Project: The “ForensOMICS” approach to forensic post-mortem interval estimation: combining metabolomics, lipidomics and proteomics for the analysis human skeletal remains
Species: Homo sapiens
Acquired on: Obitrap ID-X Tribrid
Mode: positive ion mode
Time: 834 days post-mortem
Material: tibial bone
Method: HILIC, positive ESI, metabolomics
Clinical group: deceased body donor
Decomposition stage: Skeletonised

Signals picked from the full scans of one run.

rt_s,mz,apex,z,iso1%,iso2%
535,173.4598,1.1e5,-,-,-
535,757.8141,1.1e5,-,-,-
535,608.8749,1.0e5,-,-,-
535,825.8006,8.0e4,-,-,-
535,689.8268,7.7e4,-,-,-
535,131.0810,3.3e5,-,-,-
536,214.1292,1.8e5,-,-,-
536,160.0963,1.3e5,-,-,-
536,212.1136,1.2e5,-,-,-
536,370.2193,9.2e4,-,-,-
536,170.0918,8.4e4,-,-,-
536,305.1564,7.9e4,-,-,-
536,393.2242,7.6e4,-,-,-
537,435.2317,2.0e5,1,16,-
537,200.1500,1.2e5,-,-,-
537,485.2821,7.6e4,-,-,-
537,477.2421,2.5e5,1,24,-
537,376.1952,1.7e5,1,20,-
537,447.2318,1.5e5,-,-,-
537,226.1656,1.5e5,-,-,-
537,167.0785,1.4e5,-,-,-
537,324.1632,1.3e5,-,-,-
537,205.0690,1.0e5,-,-,-
537,560.2423,7.9e4,-,-,-
537,517.2733,7.9e4,-,-,-
537,359.2394,7.6e4,-,-,-
538,489.2421,2.2e5,1,22,-
538,441.2551,8.0e4,-,-,-
538,260.1709,7.8e4,-,-,-
538,349.1826,7.4e4,-,-,-
538,736.8548,3.3e5,-,-,-
538,941.3181,3.0e5,-,-,-
538,873.3306,2.7e5,1,11,-
538,907.3242,2.0e5,2,110,-
538,805.3438,1.9e5,2,55,-
538,173.4601,1.5e5,-,-,-
538,771.3499,1.0e5,-,-,-
538,737.3567,9.4e4,-,-,-
539,839.3370,2.2e5,2,103,-
539,975.3115,1.8e5,2,123,-
539,489.2057,1.3e5,-,-,-
539,384.1986,8.8e4,-,-,-
539,265.1262,3.5e5,1,9,-
539,357.1526,3.2e5,1,19,-
539,518.2684,2.6e5,1,22,-
539,161.1027,2.3e5,-,-,-
539,396.2347,2.2e5,-,-,-
539,272.1708,1.9e5,-,-,-
539,492.2531,1.8e5,-,-,-
539,188.1387,1.5e5,-,-,-
539,380.1900,1.3e5,-,-,-
539,465.2454,1.2e5,-,-,-
539,217.1042,1.2e5,-,-,-
539,364.1949,1.0e5,-,-,-
539,432.2208,9.6e4,-,-,-
539,437.2348,9.6e4,-,-,-
539,686.3569,9.4e4,-,-,-
539,261.1301,8.5e4,-,-,-
539,335.1694,8.3e4,-,-,-
539,674.3577,8.0e4,-,-,-
539,311.1817,7.6e4,-,-,-
540,384.2350,1.0e5,-,-,-
542,328.1967,1.0e5,-,-,-
542,488.8713,7.5e4,-,-,-
542,440.2495,2.0e5,-,-,-
542,160.0963,1.6e5,-,-,-
542,417.8787,1.1e5,-,-,-
542,291.1419,9.1e4,-,-,-
543,272.1596,1.5e5,-,-,-
543,269.1712,1.2e5,-,-,-
543,216.9220,1.0e5,-,-,-
543,340.1971,8.1e4,-,-,-
543,269.1600,7.5e4,-,-,-
544,287.1817,2.2e5,1,13,-
544,601.3054,1.1e5,1,32,-
544,362.1792,1.1e5,-,-,-
545,301.1861,3.8e5,1,13,-
545,589.3056,2.4e5,1,33,-
545,299.2181,2.3e5,-,-,-
545,257.1600,1.8e5,-,-,-
545,333.1524,1.7e5,-,-,-
545,363.1996,1.6e5,-,-,-
545,463.1903,1.6e5,1,23,-
545,279.1419,1.5e5,-,-,-
545,517.2732,1.4e5,-,-,-
545,541.3078,1.3e5,1,19,-
545,441.2083,1.3e5,1,19,-
545,401.1847,1.3e5,-,-,-
545,341.2176,1.2e5,-,-,-
545,338.1790,1.2e5,-,-,-
545,333.2023,1.1e5,-,-,-
545,314.1337,1.0e5,-,-,-
545,393.2093,1.0e5,-,-,-
545,357.1761,9.0e4,-,-,-
545,567.3235,9.0e4,-,-,-
545,511.2858,8.8e4,-,-,-
545,189.1228,8.5e4,-,-,-
545,158.0919,8.0e4,-,-,-
545,369.2241,8.0e4,-,-,-
545,388.2186,7.9e4,-,-,-
545,712.0047,7.7e4,-,-,-
545,463.2272,7.3e4,-,-,-
545,429.2447,1.2e5,1,15,-
546,414.2339,1.5e5,1,26,-
546,245.1349,8.6e4,-,-,-
547,133.1331,1.1e5,-,-,-
548,451.2268,2.1e5,1,22,-
548,384.2237,1.5e5,1,13,-
548,491.2577,1.3e5,-,-,-
548,399.2344,1.2e5,-,-,-
548,203.1263,9.8e4,-,-,-
548,286.1752,9.2e4,-,-,-
548,406.2055,9.1e4,-,-,-
548,224.1111,8.4e4,-,-,-
548,563.2901,8.0e4,-,-,-
548,588.3101,7.9e4,-,-,-
548,751.4175,7.9e4,1,37,-
548,358.2190,7.6e4,-,-,-
548,575.2898,7.4e4,-,-,-
548,288.2021,7.3e4,-,-,-
548,435.2319,7.2e4,-,-,-
548,830.3742,7.2e4,-,-,-
549,160.0340,1.7e5,-,-,-
549,350.9617,7.7e4,-,-,-
549,239.1106,7.6e4,-,-,-
549,361.1533,7.5e4,-,-,-
549,392.1900,4.0e5,1,17,-
549,370.2080,2.8e5,1,15,-
549,492.2530,2.6e5,1,23,-
549,145.0967,2.6e5,-,-,-
549,271.1755,2.3e5,-,-,-
549,518.2681,2.2e5,-,-,-
549,293.1575,1.2e5,-,-,-
549,200.1387,1.2e5,-,-,-
549,689.4893,1.1e5,-,-,-
549,342.2126,1.0e5,-,-,-
549,470.2712,1.0e5,-,-,-
549,364.1949,7.7e4,-,-,-
549,363.2342,7.5e4,-,-,-
550,182.0894,2.0e5,-,-,-
551,380.1900,1.4e5,-,-,-
551,420.2211,8.4e4,-,-,-
551,281.1001,7.9e4,-,-,-
551,426.1976,3.3e5,1,21,-
551,448.1793,3.2e5,1,19,-
551,279.1330,8.4e4,-,-,-
552,398.2390,1.7e5,-,-,-
552,398.2868,1.2e5,1,23,-
553,343.1968,2.5e5,-,-,-
553,130.0858,2.3e5,-,-,-
553,504.2530,2.0e5,1,27,-
553,421.2164,2.0e5,-,-,-
553,257.1712,1.9e5,-,-,-
553,335.1683,1.5e5,1,18,-
553,313.1861,1.3e5,-,-,-
553,667.4769,1.0e5,-,-,-
553,422.1640,1.0e5,-,-,-
553,391.1963,9.6e4,-,-,-
553,418.2055,9.5e4,-,-,-
553,712.3967,9.3e4,1,41,-
553,633.3286,8.9e4,1,46,-
553,724.3969,8.3e4,1,39,-
553,259.1756,8.1e4,-,-,-
553,520.2842,7.3e4,-,-,-
553,369.2128,3.9e5,-,-,-
553,188.1387,1.5e5,-,-,-
553,372.2236,1.1e5,-,-,-
554,309.1524,9.0e4,-,-,-
554,161.1028,8.3e4,-,-,-
554,287.1704,7.3e4,-,-,-
554,285.1912,7.2e4,-,-,-
556,324.1633,2.8e5,1,13,-
556,410.2391,1.3e5,-,-,-
556,325.9662,8.2e4,-,-,-
556,465.2427,7.6e4,-,-,-
556,264.1310,4.1e5,1,10,-
556,314.1813,2.1e5,1,15,-
556,336.1633,2.1e5,-,-,-
556,400.2184,1.7e5,1,22,-
556,300.2017,1.6e5,1,16,-
556,432.2209,1.6e5,-,-,-
556,512.2923,1.3e5,1,29,-
556,443.2605,1.0e5,-,-,-
556,302.1813,9.3e4,-,-,-
556,456.2444,9.1e4,-,-,-
556,205.0676,7.9e4,-,-,-
556,365.1792,7.8e4,-,-,-
556,583.3296,7.8e4,1,34,77
557,130.1586,3.0e5,-,-,-
557,411.2345,2.5e5,1,23,-
557,681.4920,1.9e5,-,-,-
557,378.1535,1.4e5,-,-,-
557,726.0204,1.3e5,-,-,-
557,398.2506,8.6e4,-,-,-
557,370.2190,1.8e5,-,-,-
557,555.3231,1.6e5,1,29,25
557,577.3050,1.1e5,1,31,-
557,125.9858,1.1e5,-,-,-
557,252.1311,9.5e4,-,-,-
557,607.3161,9.0e4,-,-,-
